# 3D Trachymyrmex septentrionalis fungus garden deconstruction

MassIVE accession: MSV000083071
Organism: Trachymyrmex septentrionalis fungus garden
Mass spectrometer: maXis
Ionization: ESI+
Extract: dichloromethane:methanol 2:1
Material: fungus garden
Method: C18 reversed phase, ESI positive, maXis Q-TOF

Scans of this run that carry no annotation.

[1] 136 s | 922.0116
Dominant (>20%):
301.073,302.076,922.013
Intermediate (5-20%):
226.032,287.137,303.076,307.064,437.469
Minor (<5%):
207.061,299.212,301.136,307.194,317.061,336.875,459.482,505.125,602.133

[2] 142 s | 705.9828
Dominant (>20%):
602.018,644.014,705.987
Intermediate (5-20%):
214.130,230.114,252.079,323.052,328.203,408.242,427.015,435.152,581.284,582.024,603.038,622.044,645.003,657.972,678.004,685.976,703.915
Minor (<5%):
266.121,322.066,395.082

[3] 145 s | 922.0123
Dominant (>20%):
301.073,922.019
Intermediate (5-20%):
302.083,303.075
Minor (<5%):
226.027,275.070,282.076,289.045,301.139,303.137,622.050,644.002,688.482

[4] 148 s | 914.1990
Dominant (>20%):
293.173,294.178,644.017
Intermediate (5-20%):
291.155,295.179
Minor (<5%):
164.969,622.027,643.941

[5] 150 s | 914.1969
Dominant (>20%):
293.173,294.176,644.009
Intermediate (5-20%):
291.158
Minor (<5%):
293.094,295.179,645.010

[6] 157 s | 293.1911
Dominant (>20%):
102.093,123.119,202.108
Intermediate (5-20%):
145.051,203.114,228.124
Minor (<5%):
103.094,128.107,162.078

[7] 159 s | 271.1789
Dominant (>20%):
123.118,202.109,258.165
Intermediate (5-20%):
110.075,111.044,112.115,140.148,145.051,145.103,146.053,154.015,156.099,171.129,179.155,193.031,200.086,203.113,208.123,209.012,211.151,223.157,225.171,228.129
Minor (<5%):
129.104,151.124,153.093,169.008,245.149

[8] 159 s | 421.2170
Dominant (>20%):
129.103,133.051,144.104,258.135,262.128,276.145,277.149,363.165
Intermediate (5-20%):
98.095,120.086,136.080,141.104,149.074,178.050,186.125,224.058,247.103,251.083,252.120,269.130,304.047,305.159,321.131,331.219,344.241,365.165,403.193,405.172

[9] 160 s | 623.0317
Dominant (>20%):
393.970,455.987,475.993,477.989,540.005,558.016,623.032
Intermediate (5-20%):
289.942,331.955,351.959,353.953,413.977,415.972,457.982,541.007
Minor (<5%):
204.974,269.938,274.930,287.948,290.927,291.938,329.958,333.950,373.963,395.968,478.987,559.020

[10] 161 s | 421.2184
Dominant (>20%):
133.051,144.101,262.128,276.146,363.160
Intermediate (5-20%):
115.039,120.080,220.095,244.115,258.135,277.144,305.163,364.160
Minor (<5%):
134.051,136.073,148.054,159.070,159.116,161.046,167.076,178.056,178.133,187.113,209.130,215.142,236.166,238.084,379.151

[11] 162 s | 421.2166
Dominant (>20%):
133.051,144.102,262.128,263.131,276.143,363.166
Intermediate (5-20%):
98.101,101.073,120.051,120.084,134.049,144.078,145.106,173.127,175.127,178.027,178.050,186.054,220.095,227.111,243.173,244.117,251.076,258.132,305.156,321.112,331.220,364.163

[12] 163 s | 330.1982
Dominant (>20%):
110.073,116.073,166.063,171.150,213.124,220.108,233.142,237.134,261.136,279.144
Intermediate (5-20%):
116.109,123.120,138.064,164.119,167.064,173.130,207.128,209.142,234.141,238.140,251.150,262.140
Minor (<5%):
176.115,221.108,223.153,231.169,310.173,328.181

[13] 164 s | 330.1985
Dominant (>20%):
110.072,116.074,116.108,166.062,171.149,220.109,233.140,237.135,261.135,279.145
Intermediate (5-20%):
115.041,123.119,138.068,142.126,167.064,185.166,209.142,213.122,223.157,238.135,251.149,262.139
Minor (<5%):
107.065,120.085,183.146,280.149,287.189,328.180

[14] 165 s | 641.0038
Dominant (>20%):
602.024
Intermediate (5-20%):
187.080,197.133,213.121,214.130,220.092,235.123,246.096,247.138,273.036,276.142,297.155,300.113,301.131,310.167,315.135,328.163,339.167,352.170,358.181,363.158,409.678,540.008,601.953,603.026,622.017,639.281,641.012

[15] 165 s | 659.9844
Dominant (>20%):
213.122,237.135,310.177
Intermediate (5-20%):
116.073,169.101,187.109,195.115,201.121,220.110,229.121,230.097,261.131,279.145,311.181,350.218,351.212,376.197,424.266,602.015
Minor (<5%):
200.141,209.138,216.099,216.126,238.130,263.142,333.147,352.214,582.020

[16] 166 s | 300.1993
Dominant (>20%):
159.065,202.108,216.123,227.138,245.150
Intermediate (5-20%):
102.095,123.117,140.140,142.091,143.099,143.121,144.073,144.103,145.049,160.070,162.077,176.100,203.111,217.125,242.138,246.155
Minor (<5%):
123.083,146.055,169.097,228.149,230.141,243.140,284.180

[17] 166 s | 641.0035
Dominant (>20%):
213.124,602.022
Intermediate (5-20%):
113.072,120.078,152.101,165.057,186.085,215.059,226.077,233.148,236.059,261.132,299.198,301.195,310.192,457.180,460.193,473.197,540.006,571.742,582.014,603.005,603.043,622.026,630.993,637.983,639.290,641.004

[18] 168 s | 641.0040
Dominant (>20%):
602.021
Intermediate (5-20%):
162.027,182.075,185.096,212.099,213.123,215.139,245.077,310.179,371.191,416.209,518.008,540.004,582.008,585.248,600.396,603.020,639.276
Minor (<5%):
294.199,328.148,348.011,365.129,373.056,429.108,477.989,526.193,542.017,622.032

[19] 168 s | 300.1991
Dominant (>20%):
123.118,202.107,216.123,245.149
Intermediate (5-20%):
99.044,115.039,116.109,143.094,143.117,144.104,145.051,159.064,162.072,203.111,217.126,227.138
Minor (<5%):
102.089,124.120,142.123,169.097,176.092,184.134,228.137,242.139,246.145,284.186

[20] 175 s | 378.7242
Dominant (>20%):
213.125,237.138,261.134,279.148,350.218,376.196
Intermediate (5-20%):
110.072,126.055,166.062,211.148,214.121,220.058,220.115,229.154,233.140,238.140,251.142,262.141,306.188,310.177,334.187,351.218,377.196
Minor (<5%):
138.069,142.123,167.115,331.214,362.131

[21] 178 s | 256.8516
Dominant (>20%):
102.093,123.117,145.051,162.078,202.109
Intermediate (5-20%):
99.043,128.107,146.054,170.106,171.020,174.077,186.104,190.795,193.140,203.117,214.101,225.065,228.126,245.151
Minor (<5%):
95.048,154.122,166.989,175.116,194.078,218.049,231.115,238.189,240.038

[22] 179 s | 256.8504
Dominant (>20%):
102.094,123.118,145.051,202.107
Intermediate (5-20%):
95.088,103.061,103.098,124.120,162.069,170.081,186.101,203.114,212.126,214.082,228.126,245.148
Minor (<5%):
135.116,136.090,141.115,156.108,157.098,175.124,176.113,184.171,204.028,212.088,219.133,227.127

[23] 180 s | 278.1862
Dominant (>20%):
123.119,144.044,145.049,202.109,216.122,258.168
Intermediate (5-20%):
99.054,102.092,108.041,115.041,120.084,124.091,124.123,135.119,149.021,155.084,159.078,164.985,170.064,171.127,195.082,197.020,201.134,204.049,228.128,231.095,238.002,245.131

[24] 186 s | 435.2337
Dominant (>20%):
133.051,258.134,276.145
Intermediate (5-20%):
98.098,102.092,144.103,161.047,202.109,277.147
Minor (<5%):
120.084,134.054,230.139

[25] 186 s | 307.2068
Dominant (>20%):
116.108,123.118,159.065,202.109,216.123
Intermediate (5-20%):
115.041,117.110,124.119,145.051,162.078,200.149,203.114,217.125
Minor (<5%):
95.086,130.066,142.127,149.062,160.073,201.049,204.116,214.158,229.095,246.134,285.133,302.192,307.209

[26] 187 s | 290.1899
Dominant (>20%):
145.052,202.108
Intermediate (5-20%):
99.046,102.094,110.075,120.085,123.117,203.112,228.127,245.150
Minor (<5%):
123.095,126.058,133.102,143.098,157.080,162.075,167.094,185.098,216.126,255.094,284.194

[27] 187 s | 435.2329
Dominant (>20%):
133.050,202.107,276.143
Intermediate (5-20%):
98.100,102.094,144.101,145.107,147.043,201.123,203.112,258.135,277.147
Minor (<5%):
103.040,120.082,123.117,127.125,134.053,145.051,192.105,230.139,240.124,435.229

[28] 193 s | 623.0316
Dominant (>20%):
393.971,475.993,477.989,540.006,558.017,623.032
Intermediate (5-20%):
289.943,331.953,351.961,413.977,415.972,455.988,457.984,541.008
Minor (<5%):
269.938,274.932,287.948,290.930,291.939,309.952,329.959,333.948,353.955,373.965,395.969,478.989,559.017

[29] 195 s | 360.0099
Dominant (>20%):
168.069,200.093,201.096,332.048,341.194,350.049
Intermediate (5-20%):
100.019,122.085,123.020,123.116,129.104,140.111,159.092,167.096,173.042,176.092,199.143,201.185,230.046,237.110,258.074,258.090,283.119,284.188,295.121,327.124,327.260,337.217

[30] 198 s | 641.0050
Dominant (>20%):
602.020
Intermediate (5-20%):
213.123,227.179,233.154,257.136,284.135,310.173,414.236,415.206,415.240,518.010,582.014,603.028,641.002
Minor (<5%):
181.097,187.151,217.088,279.142,286.939,385.150,387.665,393.953,413.979,416.215,538.021,604.016,622.008,639.299

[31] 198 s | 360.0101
Dominant (>20%):
123.119,159.068,202.108,216.124,217.127
Intermediate (5-20%):
99.047,143.095,145.128,160.073,184.143,191.146,199.179,200.180,203.115,206.077,215.143,227.188,229.148,232.096,237.145,244.147,246.130,247.945,258.081,263.148,312.079,318.014,335.065

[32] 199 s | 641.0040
Dominant (>20%):
602.025
Intermediate (5-20%):
109.068,109.087,145.050,158.085,173.131,186.082,213.122,226.121,236.055,249.125,265.066,302.144,364.213,412.212,415.206,422.143,455.981,479.204,497.278,514.248,538.026,540.012,567.294,603.027,604.025,639.279,640.996

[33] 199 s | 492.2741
Dominant (>20%):
114.058,173.130,186.124,228.096,275.111,473.270,474.274
Intermediate (5-20%):
116.018,120.082,157.054,177.031,180.103,183.112,187.122,210.091,229.073,229.101,235.105,242.145,243.157,252.122,282.144,299.168,317.175,341.193,455.270,475.278,489.262

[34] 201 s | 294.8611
Dominant (>20%):
102.092,123.119,145.051,202.108,216.123,227.136,245.149
Intermediate (5-20%):
143.094,159.069,163.066,185.046,203.057,203.109,204.114,217.129,228.130,271.160,284.189,293.126,293.174
Minor (<5%):
101.028,121.102,124.127,140.143,162.081,169.090,242.133,246.154

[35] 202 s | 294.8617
Dominant (>20%):
202.108
Intermediate (5-20%):
99.047,102.094,123.118,145.051,159.067,162.078,203.109,216.124,217.126,245.152,284.190,293.125
Minor (<5%):
129.103,227.137,236.052

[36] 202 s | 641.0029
Dominant (>20%):
602.023,603.022,639.274,641.006
Intermediate (5-20%):
102.099,146.103,185.132,202.064,202.107,213.125,226.053,228.134,247.133,260.206,269.171,276.153,280.063,312.173,318.178,435.215,523.173,582.012,602.906,604.046,621.968,631.528,637.970,639.359

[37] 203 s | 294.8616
Dominant (>20%):
123.119,145.051,202.108,216.122,236.055,293.128
Intermediate (5-20%):
102.091,120.083,124.124,143.095,149.062,159.065,184.169,191.114,227.146,228.125,237.062,242.137,245.149,284.185,285.192,293.178
Minor (<5%):
99.043,126.056,139.092,163.078,180.104,203.113

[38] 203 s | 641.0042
Dominant (>20%):
602.022,639.287
Intermediate (5-20%):
146.117,175.136,181.064,185.157,186.105,187.005,199.167,203.956,207.180,211.134,212.102,213.126,248.993,285.195,293.121,296.045,319.184,338.206,389.146,472.143,536.747,540.006,582.009,603.028,637.988,639.205

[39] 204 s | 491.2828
Dominant (>20%):
275.110,473.275,491.283
Intermediate (5-20%):
202.107,276.117,433.274,474.277
Minor (<5%):
123.120,124.122,130.065,136.078,208.995,210.108,211.120,213.119,245.133,247.128,275.072,327.146,329.212,399.197,415.261,455.262,456.278,475.282

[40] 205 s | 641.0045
Dominant (>20%):
602.023,603.036
Intermediate (5-20%):
147.084,157.130,173.126,213.125,277.128,278.124,352.218,401.230,517.996,521.994,534.663,539.992,582.030,583.019,583.379,622.020,630.947,639.274,640.997
Minor (<5%):
229.121,238.140,294.172,315.161,379.106,430.172,579.667

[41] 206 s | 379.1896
Dominant (>20%):
159.085
Intermediate (5-20%):
98.066,107.058,111.104,122.030,123.118,124.027,127.105,130.054,131.943,142.034,143.091,160.087,161.098,166.091,167.122,169.111,171.073,185.101,188.041,216.120,217.133,233.156,244.057,286.046,331.206,337.206,361.080

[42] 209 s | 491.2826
Dominant (>20%):
202.106,275.111,473.274
Intermediate (5-20%):
102.059,120.085,153.053,159.089,171.111,177.029,179.048,181.078,181.104,185.097,185.153,190.982,201.124,204.119,216.126,227.103,245.148,276.117,278.113,325.165,326.183,342.031,381.157,433.278,455.255

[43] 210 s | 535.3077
Dominant (>20%):
319.139,535.307
Intermediate (5-20%):
172.111,202.105,215.138,235.124,245.123,275.094,279.139,280.167,285.208,320.148,322.071,373.260,374.259,402.164,437.161,477.303,510.831,516.162,517.296,518.381
Minor (<5%):
129.107,155.084,231.079,233.142,476.990,533.255

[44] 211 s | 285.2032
Dominant (>20%):
202.107,216.107,285.203
Intermediate (5-20%):
123.120,145.050,184.133
Minor (<5%):
101.027,102.096,105.075,129.091,133.101,135.118,137.087,138.129,153.012,157.096,164.111,173.049,178.055,185.100,186.147,203.111,212.998,227.139,228.125,245.071,245.156,266.178

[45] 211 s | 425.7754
Dominant (>20%):
123.116,202.110,384.206
Intermediate (5-20%):
120.082,143.093,145.049,169.100,182.101,183.114,184.135,185.098,186.107,199.109,203.109,227.133,228.128,245.148,253.074,284.184,284.687,285.184,295.105,307.111,314.241,327.227,367.238,367.258,384.745

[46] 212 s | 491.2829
Dominant (>20%):
275.110,473.276,491.283
Intermediate (5-20%):
102.094,110.068,199.078,202.110,216.122,277.112,339.205,455.254,456.267,474.278,489.255
Minor (<5%):
159.067,169.131,177.099,189.086,217.123,250.122,276.110,292.130,302.108,438.211,453.253,471.262,473.203,475.285

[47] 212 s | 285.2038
Dominant (>20%):
123.120,145.049,184.134,202.108,216.107,285.203
Intermediate (5-20%):
99.048,101.026,102.094,143.100,157.095,159.083,165.023,167.090,183.111,203.115,227.135,228.118,229.131,245.148,246.146
Minor (<5%):
96.051,102.118,119.039,153.045,170.061,175.109,188.987

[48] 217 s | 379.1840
Dominant (>20%):
220.098,222.075,232.060,234.108
Intermediate (5-20%):
95.086,162.059,166.055,176.097,178.051,185.174,192.076,202.111,204.069,221.103,227.104,235.117,250.069,255.077,331.212
Minor (<5%):
97.994,110.075,115.055,129.106,140.074,152.002,165.134,239.063,302.070

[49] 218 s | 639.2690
Dominant (>20%):
257.069,275.081,439.164
Intermediate (5-20%):
239.061,276.083,440.167
Minor (<5%):
258.074,277.088

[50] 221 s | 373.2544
Dominant (>20%):
373.256
Intermediate (5-20%):
135.046,166.051,273.130,285.179,313.936
Minor (<5%):
101.027,124.071,127.033,141.085,161.072,161.133,167.004,177.105,183.154,186.086,188.143,201.122,204.977,246.916,281.830,300.990,302.006,303.107,309.945,355.951,357.249,371.236

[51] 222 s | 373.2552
Dominant (>20%):
373.257
Intermediate (5-20%):
202.106,333.954
Minor (<5%):
108.084,110.082,147.088,150.059,162.050,176.040,182.981,186.904,188.002,211.152,229.931,237.067,247.907,254.084,257.144,270.976,272.069,277.020,279.986,280.975,287.946,307.166,313.950,317.096,332.929
